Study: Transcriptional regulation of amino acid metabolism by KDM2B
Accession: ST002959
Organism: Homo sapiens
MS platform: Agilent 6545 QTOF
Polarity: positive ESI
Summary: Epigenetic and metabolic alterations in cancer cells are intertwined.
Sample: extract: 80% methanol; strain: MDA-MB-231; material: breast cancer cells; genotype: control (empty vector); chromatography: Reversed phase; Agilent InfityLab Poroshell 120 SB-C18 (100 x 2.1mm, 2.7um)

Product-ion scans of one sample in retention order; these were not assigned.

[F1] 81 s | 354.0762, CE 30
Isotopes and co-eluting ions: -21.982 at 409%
82.946 <124>
90.977 <124>
104.108 <173>
104.993 <121>
132.988 <997>
160.036 <324>
164.930 <308>
180.904 <712>
191.041 <132>
192.024 <1000>
216.024 <189>
244.078 <411>
260.846 <125>
264.047 <159>
266.878 <323>
295.054 <225>
336.065 <158>
354.079 <315>

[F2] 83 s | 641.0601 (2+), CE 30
136.062 <414>
164.930 <131>
200.933 <286>
222.914 <295>
250.094 <179>
296.953 <189>
314.962 <128>
336.943 <194>
373.804 <152>
374.025 <341>
391.768 <189>
392.033 <184>
426.995 <523>
428.042 <122>
448.972 <1000>
469.827 <151>
493.982 <552>
515.960 <172>

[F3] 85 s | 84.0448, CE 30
55.055 <10>
56.050 <215>
57.034 <10>
84.045 <1000>

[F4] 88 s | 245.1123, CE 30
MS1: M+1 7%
70.066 <1000>
112.051 <404>
245.113 <294>

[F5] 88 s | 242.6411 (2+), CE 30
84.081 <240>
88.040 <857>
116.034 <166>
134.046 <519>
153.613 <464>
176.123 <162>
185.128 <662>
185.629 <122>
197.644 <202>
233.638 <150>
234.129 <223>
240.170 <348>
242.642 <1000>
306.216 <325>
334.214 <264>
351.238 <369>
369.247 <425>
370.251 <84>

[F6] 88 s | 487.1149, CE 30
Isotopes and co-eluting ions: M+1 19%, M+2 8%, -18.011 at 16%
76.022 <91>
112.051 <111>
152.038 <1000>
162.022 <155>
179.049 <598>
189.033 <177>
222.915 <807>
233.059 <455>
308.090 <336>
318.934 <77>
336.948 <97>
340.062 <96>

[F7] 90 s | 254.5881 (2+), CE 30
76.022 <178>
80.948 <164>
84.045 <587>
110.061 <190>
128.071 <66>
130.049 <513>
156.065 <1000>
157.068 <87>
161.096 <152>
162.022 <171>
171.560 <68>
173.092 <121>
179.049 <380>
200.564 <59>
232.073 <111>
233.059 <197>
308.089 <177>
344.090 <60>

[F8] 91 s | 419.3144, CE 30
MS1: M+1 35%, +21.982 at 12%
57.071 <458>
71.086 <1000>
72.090 <46>
85.102 <575>
149.023 <812>
167.035 <45>

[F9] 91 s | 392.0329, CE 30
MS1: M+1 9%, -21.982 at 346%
124.938 <1000>
142.949 <67>
256.981 <56>
290.085 <198>
374.023 <260>
392.033 <200>

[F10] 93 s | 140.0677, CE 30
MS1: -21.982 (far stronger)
61.030 <251>
81.046 <335>
108.012 <528>
122.060 <1000>
123.056 <417>
140.070 <584>

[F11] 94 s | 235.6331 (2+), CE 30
72.081 <565>
84.081 <302>
118.086 <1000>
119.090 <45>
129.102 <70>

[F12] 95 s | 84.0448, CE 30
55.055 <19>
56.050 <216>
84.045 <1000>

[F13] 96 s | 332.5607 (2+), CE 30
97.029 <139>
123.056 <1000>
124.059 <55>
136.062 <787>
232.084 <40>
348.071 <119>
428.035 <62>

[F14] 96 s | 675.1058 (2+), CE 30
97.029 <113>
136.062 <1000>
200.933 <288>
216.988 <84>
232.084 <284>
250.093 <393>
296.953 <466>
314.962 <282>
348.069 <165>
428.041 <945>
429.043 <97>
444.092 <48>
450.019 <972>
451.026 <100>
524.057 <178>
542.068 <41>
546.036 <49>
564.055 <96>

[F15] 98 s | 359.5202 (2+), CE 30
57.071 <94>
70.066 <94>
71.086 <151>
77.024 <47>
85.102 <104>
97.029 <44>
119.070 <74>
123.056 <1000>
124.059 <49>
136.062 <126>
201.030 <43>
278.073 <112>
330.075 <79>
367.924 <55>
401.987 <83>
481.958 <212>

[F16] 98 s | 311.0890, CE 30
60.991 <56>
76.022 <397>
78.018 <1000>
84.045 <243>
118.013 <113>
130.050 <264>
144.028 <64>
146.007 <169>
162.022 <160>
163.025 <78>
164.017 <814>
165.020 <88>
172.023 <57>
179.047 <92>
181.042 <485>
182.048 <63>
235.053 <200>
247.053 <68>

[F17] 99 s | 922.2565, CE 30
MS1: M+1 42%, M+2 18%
76.022 <77>
162.022 <146>
179.049 <811>
233.059 <208>
308.089 <1000>
309.092 <69>

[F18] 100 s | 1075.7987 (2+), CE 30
162.022 <109>
179.049 <357>
233.059 <111>
308.089 <1000>
309.092 <116>

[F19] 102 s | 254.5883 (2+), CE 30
57.071 <70>
76.022 <169>
84.045 <522>
85.029 <55>
110.061 <215>
130.049 <581>
156.065 <1000>
157.068 <65>
161.096 <280>
162.022 <173>
173.092 <205>
179.049 <372>
189.033 <54>
209.077 <59>
232.073 <136>
233.059 <207>
291.063 <71>
308.090 <193>

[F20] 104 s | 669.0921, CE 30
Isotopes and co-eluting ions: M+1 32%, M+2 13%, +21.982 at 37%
76.022 <180>
162.022 <316>
179.049 <932>
215.049 <44>
233.059 <288>
250.978 <61>
258.983 <132>
286.980 <169>
289.015 <59>
290.081 <87>
308.090 <350>
309.092 <40>
330.070 <158>
343.998 <314>
361.015 <101>
362.013 <1000>
363.014 <73>
380.022 <306>

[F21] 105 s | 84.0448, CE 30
55.055 <16>
56.050 <205>
84.045 <1000>

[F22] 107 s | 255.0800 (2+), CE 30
57.070 <120>
70.153 <99>
76.023 <274>
84.045 <1000>
85.029 <134>
110.060 <192>
128.071 <212>
130.050 <271>
156.065 <993>
161.097 <356>
162.022 <391>
174.077 <604>
179.049 <488>
200.562 <263>
233.060 <288>
245.058 <100>
291.063 <123>
308.091 <167>

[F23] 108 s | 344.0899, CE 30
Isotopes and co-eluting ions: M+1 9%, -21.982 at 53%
197.039 <14>
225.070 <14>
241.062 <10>
269.058 <94>
298.087 <11>
326.079 <216>
327.082 <16>
344.088 <1000>

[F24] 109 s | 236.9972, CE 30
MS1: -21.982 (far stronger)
62.983 <92>
103.013 <181>
131.008 <58>
132.987 <1000>
147.003 <132>
156.988 <58>
236.999 <204>

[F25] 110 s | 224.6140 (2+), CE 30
81.070 <158>
84.081 <1000>
85.065 <215>
93.071 <193>
95.086 <148>
109.101 <195>
121.066 <178>
129.102 <389>
130.086 <185>
165.054 <605>
175.052 <212>
218.151 <248>
224.617 <300>
231.078 <233>
274.122 <185>
302.120 <218>
319.144 <169>
320.125 <272>

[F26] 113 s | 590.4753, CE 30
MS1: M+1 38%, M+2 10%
97.029 <5>
136.062 <13>
152.057 <18>
590.474 <1000>

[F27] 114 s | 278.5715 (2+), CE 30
57.071 <128>
69.849 <351>
76.040 <158>
84.045 <1000>
97.727 <106>
130.049 <933>
149.023 <466>
177.033 <212>
179.049 <114>
181.096 <118>
208.882 <84>
223.076 <131>
231.045 <111>
235.019 <119>
247.057 <98>
251.068 <85>
261.186 <160>
298.053 <242>

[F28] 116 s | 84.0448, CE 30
55.055 <13>
56.050 <288>
84.045 <1000>

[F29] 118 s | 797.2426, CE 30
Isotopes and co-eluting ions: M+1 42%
69.896 <72>
152.032 <1000>
281.074 <148>

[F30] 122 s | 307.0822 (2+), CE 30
76.040 <248>
84.045 <935>
130.050 <1000>
131.045 <64>
140.017 <64>
142.050 <60>
162.022 <168>
177.033 <330>
179.049 <285>
199.072 <58>
209.006 <79>
211.020 <91>
231.045 <369>
233.060 <85>
235.019 <198>
243.044 <123>
257.075 <122>
355.072 <158>
